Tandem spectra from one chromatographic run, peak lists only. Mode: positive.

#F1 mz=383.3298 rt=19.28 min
383.3295:999 366.3287:54 365.3548:581 347.1914:53 339.2465:34 337.3170:31 327.1673:88 325.2652:35 323.1379:189 309.1908:35 301.2600:63 295.1844:76 289.1731:30 271.2741:41 253.1517:58 251.1721:41 247.2756:41 239.2130:38 213.1341:36 157.0478:34 137.0597:56 95.0863:35

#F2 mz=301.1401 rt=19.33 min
284.3361:23 283.2232:203 265.1866:22 261.1585:34 260.0666:36 259.2989:52 251.9593:34 244.8181:27 241.9807:36 240.2527:999 212.9437:64 208.0894:22 189.1155:25 187.1789:23 181.1398:42 179.0743:26 152.9358:30 149.0770:42 138.9309:40 137.0844:31 123.1232:22 96.9178:55

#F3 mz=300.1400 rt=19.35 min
283.1891:999 282.2430:290 281.2820:32 264.2368:38 259.1291:34 258.2052:123 254.8818:85 245.1058:83 242.0747:35 240.0589:51 216.2113:48 212.2433:45 199.0784:35 188.0661:53 179.0484:61 168.0468:36 164.9497:37 151.0793:49 141.1158:34 114.0962:61 107.1154:35 90.0035:44

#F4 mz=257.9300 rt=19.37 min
241.0944:805 240.1886:999 239.1191:500 216.1319:61 215.1202:222 212.1841:130 199.1673:159 198.1879:236 196.2343:146 193.1100:62 186.0076:123 181.1094:71 168.0440:247 148.1442:93 146.0526:78 139.9912:74 137.0686:154 134.9422:189 129.0461:64 95.0811:122 81.0336:57 57.9211:138

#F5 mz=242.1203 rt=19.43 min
225.1520:363 224.0560:999 214.1629:46 207.0363:46 206.1808:167 200.9185:75 199.9334:276 198.9437:78 198.0945:77 197.2081:84 196.0526:75 185.1422:61 181.9465:808 169.0237:204 159.0390:60 156.9618:92 156.1681:95 143.9568:59 123.0859:67 113.0596:66 98.0804:183 81.0415:128

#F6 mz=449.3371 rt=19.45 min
431.3387:462 371.2019:367 337.2377:414 328.8354:999 248.2389:271 203.0888:263 123.1171:631 121.1011:273 109.1007:449 103.0956:278 95.0850:366

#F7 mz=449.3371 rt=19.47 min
440.3429:85 433.1844:66 432.2402:156 431.2612:999 414.0898:39 413.2342:122 403.2339:46 392.3695:65 391.3613:85 389.2104:277 369.1726:45 365.1072:88 363.8008:71 361.2275:114 349.1161:78 347.2602:58 339.0691:45 310.3723:67 309.2682:43 265.1173:61 205.1432:49 193.1012:52

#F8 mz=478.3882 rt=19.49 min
461.1938:804 460.3032:999 459.5415:112 443.2979:110 442.4909:124 421.0694:140 420.1625:192 419.1032:465 417.9936:242 416.2704:84 415.1025:110 405.0697:104 403.2444:83 392.9221:204 391.1954:167 365.1378:93 357.0551:136 349.1727:157 348.3289:88 343.0519:250 335.1215:85 139.0710:83

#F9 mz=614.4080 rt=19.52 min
614.4092:999 597.4171:67 596.5491:29 595.7726:11 585.2886:6 579.2180:7 528.9987:13 415.2342:25

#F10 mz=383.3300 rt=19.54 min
366.2583:131 365.2664:999 337.2637:65 327.0310:325 325.1627:86 324.1067:84 323.1526:474 309.2424:106 301.2244:165 295.1500:104 271.3219:63 267.1966:67 253.2151:115 251.2907:77 247.2841:133 239.2861:89 197.1280:73 195.1315:60 163.1500:139 157.1054:94 137.0911:65 123.0677:75

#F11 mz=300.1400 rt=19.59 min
291.1293:84 283.0366:999 282.1710:606 280.2674:103 266.2516:91 265.1847:162 259.1779:65 258.0900:147 254.1796:251 248.1969:96 245.1339:79 242.2372:182 241.0659:214 224.1407:68 220.0166:62 215.8752:170 214.7752:96 207.8762:92 198.0525:108 183.0453:102 174.0677:64 171.0215:250

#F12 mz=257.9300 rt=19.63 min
241.1737:999 240.2318:337 239.1360:207 235.2281:86 224.8616:86 222.2523:116 216.8256:68 215.9456:76 215.0924:70 213.1250:169 200.0131:119 198.0256:125 186.1471:88 184.1942:86 183.1131:116 173.1878:104 163.1610:62 160.9945:78 128.0719:83 127.0810:66 123.0090:87 88.0898:102

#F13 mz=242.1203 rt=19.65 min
225.2809:325 224.2770:999 223.1486:103 214.0722:88 207.0253:109 200.1868:249 196.1340:122 193.9205:55 184.0071:108 183.0878:134 182.0170:583 179.0979:45 178.0201:110 166.9142:41 148.0782:76 140.1360:58 139.0514:50 124.8671:122 111.1458:77 100.0735:37 81.1110:63 58.0197:75

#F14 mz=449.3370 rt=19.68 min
432.1523:536 431.3410:508 422.9737:373 420.8772:383 330.7852:442 328.8357:999 313.7839:405 301.2987:367 277.1304:520 246.8024:499 149.1318:551 137.1324:480 137.0972:544 123.1172:937 123.0793:449 109.1009:960 95.0854:574

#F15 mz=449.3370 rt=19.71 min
440.9419:52 440.2523:147 432.2466:235 431.2468:999 413.1965:185 412.0822:66 407.1896:62 405.1772:55 403.2870:94 393.2270:63 391.2649:109 390.1309:109 389.1959:265 375.2580:54 371.2912:65 364.9460:99 361.3026:124 349.2301:70 335.2000:58 319.3282:78 291.1650:71 123.0372:46

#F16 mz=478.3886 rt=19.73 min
461.3383:559 460.4008:999 459.7300:134 443.2762:167 442.3720:133 422.3063:101 420.4478:268 419.1324:338 418.2480:245 414.7827:191 405.2925:170 404.2026:102 394.0130:259 393.0594:232 391.2452:234 378.2774:104 357.0253:209 349.2161:162 343.1297:241 307.2007:127 251.1022:103 123.0399:103

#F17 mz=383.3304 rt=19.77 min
366.2645:102 365.2120:999 355.3412:67 347.1206:110 327.0669:151 325.1279:119 324.0953:66 323.0650:510 309.0245:74 301.2070:97 295.0453:149 269.0675:84 257.1769:67 253.2127:71 239.1693:61 225.0675:68 213.0879:60 209.1591:69 179.0480:61 177.2263:67 163.0220:100 157.0497:79

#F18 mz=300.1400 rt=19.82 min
285.2100:113 283.1228:999 282.2176:364 259.1232:57 256.1866:37 245.0627:45 244.2890:110 243.2846:45 241.9903:59 241.2932:35 240.2013:119 229.8584:50 223.1708:79 222.1880:69 212.0504:71 211.1524:50 206.1110:39 176.0471:74 162.1702:215 159.1797:59 144.9943:43 137.0563:56

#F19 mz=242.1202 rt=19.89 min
225.1536:643 224.1557:999 215.1844:47 210.1747:59 207.2154:89 200.0861:407 199.0811:143 197.1949:84 194.1413:68 183.9515:65 183.1214:98 182.0202:533 179.0994:50 169.0939:290 165.0386:54 164.1214:68 154.1823:148 146.1462:145 142.0507:100 138.0634:58 124.1282:82 98.0595:52

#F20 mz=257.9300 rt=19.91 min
241.1126:999 240.2494:349 237.1855:46 230.1635:46 229.0804:89 221.9725:49 215.0172:79 212.9038:95 212.1495:97 199.0340:157 196.9912:81 179.1715:46 167.8502:50 166.1097:51 158.0882:54 141.0566:43 137.0581:53 126.0422:90 108.1325:57 85.9870:45 84.0184:52 71.0863:53

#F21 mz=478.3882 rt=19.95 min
461.2533:793 460.2874:999 443.1562:136 433.0711:62 423.2015:80 421.1545:66 420.3357:186 419.2038:346 418.1297:340 415.1374:71 405.1312:100 393.8698:131 392.9897:165 391.3462:70 365.2375:90 357.0485:194 349.2406:101 347.2290:103 343.0357:214 341.8812:71 305.2050:93 297.2433:96

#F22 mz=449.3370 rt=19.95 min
444.2273:420 374.6790:344 362.3371:436 328.8336:999 291.7732:295 236.8054:355 223.7714:338 176.9033:353 149.1304:438 142.8806:418 138.1808:342 137.0953:578 125.1618:370 123.1169:758 113.0596:332 109.1008:519 95.0852:515 90.0983:396

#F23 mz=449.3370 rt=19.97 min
440.4612:145 433.2542:43 432.3183:177 431.3628:999 421.2805:68 413.4027:85 403.2855:53 393.3195:52 392.1040:48 391.3863:146 390.1466:44 389.2269:279 387.2763:52 361.3701:107 349.3789:47 333.3351:49 319.3116:83 277.1978:61 233.2111:38 135.1486:39 123.0512:95 111.0681:45

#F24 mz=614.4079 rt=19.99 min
605.9877:105 597.4307:999 596.4161:427 595.5982:90 579.2669:263 556.2202:85 554.4836:95 529.9746:102 529.0447:174 415.2662:348

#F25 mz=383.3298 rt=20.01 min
366.4124:99 365.3044:999 347.3434:124 327.0656:123 325.2445:103 324.3630:127 323.1944:351 309.1802:94 301.3571:118 295.2800:90 281.2843:54 253.1756:105 251.1991:54 239.2365:76 195.1503:58 175.2153:53 163.1305:62 156.9798:84 123.0564:85 109.0418:59 107.0887:49 95.0336:54

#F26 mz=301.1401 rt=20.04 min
284.1042:30 283.2343:205 273.2425:32 257.1686:72 255.2164:61 251.1695:22 245.0027:111 244.1386:31 241.1422:119 240.2512:999 223.1646:27 213.1235:83 208.9389:26 197.1624:32 187.1199:58 184.8457:26 181.0547:31 179.9918:31 173.1660:42 147.1745:26 93.0275:27

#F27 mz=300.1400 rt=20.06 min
283.1689:999 282.1412:714 272.3044:35 265.0235:38 259.0932:35 258.0962:52 254.3214:88 244.9523:72 241.0450:148 240.0803:327 223.1888:41 215.8876:251 211.2710:38 209.1089:237 203.9466:54 184.9073:131 181.1836:89 170.1918:52 156.0499:50 148.1857:34 124.1256:46 81.0604:40

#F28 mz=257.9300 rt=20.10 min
241.0473:923 239.9524:999 229.2021:75 222.2598:175 220.0670:41 216.0600:111 214.8482:47 213.0443:171 212.2346:55 209.9591:52 199.1146:83 198.2340:316 197.0241:83 169.0883:123 168.1049:59 136.0203:78 123.9716:89 123.1442:43 106.0831:62 95.0316:83 89.0318:62 83.0067:45

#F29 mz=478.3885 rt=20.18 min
461.1868:798 460.2152:999 443.2294:215 442.4386:181 437.1197:101 434.1348:114 421.1329:128 420.1538:194 419.1324:368 418.0248:289 405.2193:147 404.2577:131 393.9298:248 392.9622:104 391.2931:220 365.0852:88 356.9368:193 349.1879:142 347.1076:103 343.1059:167 341.9750:97 297.1516:82

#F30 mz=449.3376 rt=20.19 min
431.3226:716 429.9339:361 337.2323:576 336.0736:433 328.8345:857 311.9484:510 292.7045:399 229.1174:397 209.0965:348 123.1173:999 123.0804:701 121.1011:448 109.1008:666 96.9082:384 95.0849:505

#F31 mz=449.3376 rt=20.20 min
440.4305:176 433.2321:67 432.2892:169 431.3382:999 430.6743:73 413.2455:116 405.0178:61 403.2442:74 391.2606:146 389.3048:186 385.4200:39 375.0786:48 365.1046:39 364.1135:38 361.2785:101 349.3312:93 345.1271:35 337.2718:42 263.1454:54 191.1246:42 124.9442:39 123.0823:44

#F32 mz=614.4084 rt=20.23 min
597.3011:356 596.3458:119 581.0997:95 580.1954:22 579.2228:63 529.0375:41 415.1612:104 374.9818:37 373.9700:29 373.0317:55 359.9591:38 358.9721:709 357.9832:514 356.9868:999 355.9964:260 354.9618:219 285.0826:24 284.1995:38 283.0092:59 227.0976:22 223.0099:41 221.0734:30

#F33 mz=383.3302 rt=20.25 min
366.3016:150 365.3842:999 355.3613:62 347.2068:80 341.3147:84 337.3773:78 327.1798:317 325.1440:83 324.1761:128 323.0829:412 309.2087:73 301.2413:203 295.2462:138 267.2079:95 253.2484:170 251.0880:64 225.1936:67 163.0894:108 159.1861:100 156.9514:184 137.0703:122 123.0385:173

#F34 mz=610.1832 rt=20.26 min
489.0556:21 418.9950:43 415.0367:111 400.9842:149 355.0698:999 344.9766:33 326.9656:29 299.0615:132 285.0096:205 281.0511:203 266.9988:120 239.0950:93 221.0843:315 149.0448:140 147.0655:44

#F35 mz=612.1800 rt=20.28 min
417.0352:117 402.9828:179 400.9822:58 357.0675:999 356.0703:393 355.0700:623 301.0594:90 299.0615:105 287.0067:129 286.0099:90 285.0099:170 283.0483:167 282.0516:77 281.0511:164 268.9960:76 266.9990:109 239.0949:101 223.0805:153 222.0848:90 221.0843:374 149.0449:231 147.0655:66

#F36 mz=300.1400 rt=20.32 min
284.0976:163 283.1748:741 282.2259:999 272.2561:68 268.3202:72 254.1710:345 250.2854:75 245.1500:94 244.2429:156 242.1513:127 240.1765:540 239.1326:111 226.9830:170 226.2641:206 215.8573:226 198.9479:113 165.0911:75 162.0229:95 137.1772:66 128.0737:402 114.1064:173 101.0295:187

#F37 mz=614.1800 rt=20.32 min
596.3988:122 419.0316:106 417.0356:108 404.9791:159 403.9834:72 402.9821:146 359.0652:594 358.0675:474 357.0674:999 356.0702:260 355.0702:178 301.0579:125 287.0066:205 283.0484:169 281.0502:107 268.9960:103 241.0906:85 223.0807:271 222.0843:118 221.0843:251 151.0412:105 149.0448:171

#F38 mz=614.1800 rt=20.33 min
597.4147:224 596.6484:98 595.4919:30 581.1444:92 529.1255:20 493.0060:23 415.3036:48 375.0591:26 374.2145:26 373.0811:45 359.0313:651 358.0403:371 357.0428:999 356.0441:254 355.0567:196 283.0362:44 227.2565:27 223.0249:30 221.1640:32

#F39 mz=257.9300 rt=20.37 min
241.0861:999 240.2098:671 239.0575:507 224.9444:53 224.1278:77 222.1085:126 216.1321:75 213.1439:119 212.1617:84 200.9367:116 197.9919:172 194.0348:133 184.1111:117 183.1525:339 182.0938:157 173.0086:96 160.9972:85 137.0887:160 136.0730:102 132.9835:106 113.1258:87 111.0743:89

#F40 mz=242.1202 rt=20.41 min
225.2641:509 224.2453:999 206.2005:89 200.1401:246 199.2060:48 198.1668:37 182.0507:211 169.0703:49 159.1915:80 157.9702:70 156.1293:35 154.1602:53 130.1111:37 128.0983:87 124.1405:40 123.1238:29 122.0705:55 116.0925:39 114.1179:102 111.1111:69 82.1063:35 81.0436:46

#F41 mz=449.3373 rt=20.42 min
437.3891:466 431.3514:772 426.3570:384 413.3417:457 361.9464:508 348.3477:426 337.2336:527 328.8321:743 317.8028:400 195.8700:452 186.1467:412 137.1332:705 123.1162:682 123.0798:732 109.1012:999 95.0848:746 94.9327:399 94.0250:417

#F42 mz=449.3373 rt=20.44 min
440.8906:125 440.2117:154 432.2553:184 431.2748:999 421.3313:48 413.3603:134 411.1913:49 407.6667:100 403.3438:93 391.7831:52 391.1454:134 390.2434:72 389.3623:331 387.2384:110 375.3734:50 369.0802:54 361.2512:92 337.3353:49 333.2451:54 319.1529:56 267.1997:61 123.0469:54

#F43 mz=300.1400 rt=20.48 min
283.1240:910 282.1734:872 277.9591:122 265.0633:378 259.1181:116 255.0959:180 246.0605:100 244.0309:185 243.1111:156 241.1793:188 238.0541:138 236.2405:110 226.1924:239 212.2084:148 202.0904:204 189.1232:111 183.2296:130 169.9843:999 168.0291:336 151.0872:151 136.9570:154 114.0706:96

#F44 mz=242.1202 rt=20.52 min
225.1187:310 224.2106:999 222.0285:47 206.1848:89 200.0948:233 199.1861:53 196.2364:352 192.2205:82 184.1702:82 183.0148:113 181.9946:384 170.0289:140 169.0470:204 165.1325:37 155.2017:41 154.0004:179 142.0238:60 126.8619:40 111.0115:40 93.1013:40 85.0866:32 80.9456:109

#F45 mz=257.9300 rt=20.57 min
241.0752:999 240.0025:514 239.1663:180 230.0760:119 226.0332:47 223.1259:54 216.0544:76 215.0135:78 214.0671:56 212.1556:110 198.9478:179 183.0703:89 165.0137:42 164.0099:53 144.0503:93 139.0634:57 137.0630:63 131.0124:38 121.9916:45 116.9900:36 109.0872:45 88.1102:38

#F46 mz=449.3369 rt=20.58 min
432.1528:581 431.2203:418 389.2310:355 370.3432:380 337.2320:404 328.8297:496 284.8482:486 270.0905:496 196.9259:357 160.0958:410 139.0751:430 137.1337:439 123.1164:999 123.0808:465 123.0397:380 109.1006:563

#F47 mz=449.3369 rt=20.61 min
440.4991:242 432.3101:265 431.3163:999 421.3862:62 417.3074:60 413.2772:124 403.3438:67 391.3932:161 389.2766:369 385.7941:81 375.3546:83 371.3357:68 369.3029:52 365.2702:57 363.9707:71 361.4151:106 335.3421:123 329.0581:95 309.2637:64 291.3278:91 192.9953:66 123.0060:56

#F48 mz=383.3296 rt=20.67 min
366.1977:189 365.3031:999 347.2566:120 327.2128:383 323.1546:469 309.1951:97 301.1919:238 295.2380:157 271.0532:77 253.0312:135 247.2494:130 239.1783:91 225.1651:84 213.2382:68 179.0876:79 163.1496:103 161.0433:69 157.1228:81 137.1434:109 123.0732:137 109.1392:70 95.0474:82

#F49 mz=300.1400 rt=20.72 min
283.1100:999 282.0990:477 269.1591:87 266.3041:48 264.2537:79 257.0243:95 254.1313:41 246.1938:58 245.0277:186 241.0327:165 240.0291:253 239.2105:51 237.1909:42 193.0529:63 180.2147:51 178.2090:62 177.1693:58 170.0251:62 168.0713:44 139.0101:39 111.1186:53 107.0267:37

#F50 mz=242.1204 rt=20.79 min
225.1877:295 224.1820:999 223.1069:47 211.8401:67 206.1393:95 200.9235:68 200.0157:77 199.1436:48 198.0388:42 197.0069:213 196.1530:87 194.1661:81 182.9766:49 181.9093:499 174.0684:43 169.0577:102 166.1102:59 142.1010:79 127.9790:117 127.1027:45 106.1086:122 81.0339:121

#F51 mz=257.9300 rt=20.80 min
241.2667:675 240.2705:999 239.1292:458 226.0917:189 222.2365:72 215.0865:356 213.1636:110 212.1848:62 201.2051:175 200.2115:142 196.9650:117 195.2011:93 185.0955:131 182.1259:67 156.1982:122 153.0064:110 151.0937:184 146.1445:88 145.1183:60 142.0691:56 140.0857:59 129.9178:88

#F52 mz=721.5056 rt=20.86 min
689.5677:327 661.4197:604 651.6911:319 605.3765:821 596.5378:327 595.9272:311 549.3087:434 404.9296:307 372.1666:657 371.1648:999 357.1450:941 333.1796:361 324.3695:303 298.0221:360 297.9747:280 284.9745:326 217.0383:290 185.1923:346 144.0001:276 142.1765:270 123.0404:645 94.9506:296

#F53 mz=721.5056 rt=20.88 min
704.4869:409 703.5881:760 702.8502:495 689.2594:88 685.4932:123 677.1664:81 663.2457:187 661.2389:999 657.3666:74 636.9588:101 636.2423:379 635.6045:111 633.5255:119 627.1536:105 615.5334:75 591.1592:81 586.0198:129 585.2291:94 531.2160:79 529.7618:81 517.3687:87 270.9471:75

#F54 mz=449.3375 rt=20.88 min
431.3413:844 361.2659:535 348.8116:597 283.7863:516 283.3094:581 259.9709:430 259.9570:471 204.7786:494 201.1606:550 149.1337:575 137.1327:469 123.1160:999 113.1201:626 109.1004:721 97.1002:556 95.0855:621

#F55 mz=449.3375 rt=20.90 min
440.5155:89 432.3206:125 431.3092:999 413.3844:146 403.4527:66 391.3342:78 390.2837:77 389.2532:179 387.2463:46 385.0772:35 375.2279:38 371.3097:35 365.3147:35 363.9124:49 361.3508:97 333.3905:45 319.3118:33 309.3014:40 291.3385:45 261.3005:41 137.1010:55 123.1330:38

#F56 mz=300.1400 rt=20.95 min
291.7021:108 283.1988:999 282.1742:993 265.0343:314 264.0952:403 258.2561:120 245.1126:255 243.2610:137 241.0276:114 240.0926:495 220.9848:148 215.8929:148 203.1812:164 202.0099:112 178.9708:139 177.9236:232 168.0752:188 162.1984:157 152.9783:137 139.1638:229 137.0321:140 130.0484:112

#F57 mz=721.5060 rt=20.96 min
661.4426:613 605.3705:555 371.1635:999 355.9459:434 313.2282:491 205.0738:387 201.1371:404 187.1843:487 144.0236:432 93.0744:363

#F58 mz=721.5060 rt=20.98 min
704.4900:307 703.5853:862 702.5843:232 686.4935:100 685.6906:194 675.5746:108 665.5305:108 663.4750:112 662.3898:113 661.3708:999 659.4617:100 647.2807:109 637.0851:158 636.3411:418 635.4924:104 633.3068:114 601.3813:99 591.2416:128 586.0786:109 585.0837:174 575.4891:108 531.4749:115

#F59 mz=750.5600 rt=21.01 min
733.6118:207 732.5931:155 731.6491:30 715.6547:120 714.8943:28 704.5632:32 692.3823:88 690.5096:163 689.6152:44 687.5373:54 673.7410:36 669.5491:27 665.9423:24 665.1907:104 664.5329:49 663.3841:999 629.3895:44 607.4620:74 493.2386:35 490.4547:28 394.1793:24 365.1332:27

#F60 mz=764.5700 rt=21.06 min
753.5473:124 748.4445:173 747.4481:638 746.4702:999 745.6320:570 729.6562:144 728.9628:108 727.9563:160 706.4000:230 704.4131:279 703.5142:124 697.5005:98 680.1031:143 679.2643:270 671.4015:139 666.7092:134 646.4280:143 632.2918:87 628.1345:120 537.2672:119 254.0210:95 203.0958:86

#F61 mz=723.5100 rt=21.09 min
706.5170:429 705.5344:467 704.8159:141 702.8851:72 687.4409:103 677.4147:102 666.6339:65 665.5359:76 664.4142:999 663.4346:677 660.0647:54 638.1996:283 635.3359:65 608.3945:54 607.6072:66 593.2668:83 587.2088:70 563.3481:60 561.2316:59 533.2946:57 395.1675:67 363.2499:57

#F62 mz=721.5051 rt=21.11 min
712.3810:396 704.5770:336 703.6511:999 702.6854:307 689.5359:358 663.4006:484 661.4852:437 643.5829:232 639.3132:295 636.0814:859 634.2043:246 633.4910:193 627.2690:471 619.5006:316 606.1416:266 601.8854:172 585.4644:189 543.3740:376 502.7812:246 481.5569:411 409.1958:299 371.4064:270

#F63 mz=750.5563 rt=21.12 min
733.3065:116 732.4868:180 711.3476:76 697.4454:86 692.3960:129 690.5800:138 665.1688:50 664.5190:71 663.4109:999 660.4639:90 624.2607:64 617.8889:83 607.3212:99 606.3440:110 605.5892:78 583.0175:52 555.4452:54 534.4290:91 508.1901:53 503.1870:62 463.3887:92 275.0899:73

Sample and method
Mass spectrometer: LTQ Velos ETD
Method: LC-MS/MS lipidomics, positive mode
Run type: blank
Study: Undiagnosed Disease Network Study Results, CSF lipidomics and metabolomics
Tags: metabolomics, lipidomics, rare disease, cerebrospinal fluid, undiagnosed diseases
